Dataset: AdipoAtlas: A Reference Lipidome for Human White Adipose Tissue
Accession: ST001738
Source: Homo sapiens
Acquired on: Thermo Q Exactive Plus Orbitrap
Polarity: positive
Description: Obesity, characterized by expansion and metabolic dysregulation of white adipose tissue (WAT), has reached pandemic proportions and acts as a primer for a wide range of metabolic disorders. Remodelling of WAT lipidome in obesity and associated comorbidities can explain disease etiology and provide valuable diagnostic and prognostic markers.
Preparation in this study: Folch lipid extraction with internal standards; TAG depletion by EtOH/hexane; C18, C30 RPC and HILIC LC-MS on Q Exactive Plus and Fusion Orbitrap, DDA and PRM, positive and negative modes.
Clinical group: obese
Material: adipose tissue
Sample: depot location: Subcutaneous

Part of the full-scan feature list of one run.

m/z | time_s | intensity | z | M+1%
186.995 | 534 | 7.3e5 | - | -
175.985 | 534 | 7.2e5 | - | -
222.005 | 534 | 6.6e5 | - | -
167.129 | 534 | 6.6e5 | - | -
158.092 | 534 | 5.1e5 | - | -
151.098 | 534 | 2.0e6 | - | -
165.114 | 534 | 9.9e5 | - | -
178.109 | 534 | 8.3e5 | - | -
192.124 | 534 | 7.7e5 | - | -
633.338 | 534 | 5.8e5 | - | -
630.860 | 534 | 5.6e5 | 1 | 31
608.847 | 534 | 5.1e5 | - | -
161.082 | 535 | 1.4e6 | - | -
718.549 | 535 | 9.9e5 | 1 | 46
190.109 | 535 | 8.2e5 | - | -
584.858 | 535 | 7.7e5 | - | -
611.325 | 536 | 5.1e5 | - | -
650.396 | 537 | 2.2e6 | 2 | 60
153.113 | 537 | 1.8e6 | - | -
584.356 | 537 | 1.4e6 | 1 | 21
175.098 | 538 | 1.1e6 | - | -
165.077 | 539 | 2.0e6 | - | -
152.082 | 540 | 1.1e6 | - | -
606.369 | 540 | 2.4e6 | 2 | 65
584.356 | 541 | 1.7e6 | - | -
268.998 | 541 | 5.3e5 | - | -
151.098 | 543 | 2.0e6 | - | -
165.113 | 543 | 1.2e6 | - | -
650.395 | 543 | 3.2e6 | 2 | 68
157.975 | 543 | 2.5e6 | - | -
584.858 | 543 | 1.0e6 | 1 | 12
301.285 | 543 | 6.0e5 | - | -
161.082 | 544 | 2.2e6 | 1 | 9
167.093 | 544 | 9.6e5 | - | -
165.077 | 545 | 2.0e6 | 1 | 8
179.093 | 545 | 1.6e6 | - | -
175.098 | 545 | 1.1e6 | 1 | 9
152.082 | 545 | 1.1e6 | 1 | 8
202.109 | 545 | 7.7e5 | 1 | 11
177.077 | 545 | 6.8e5 | 1 | 7
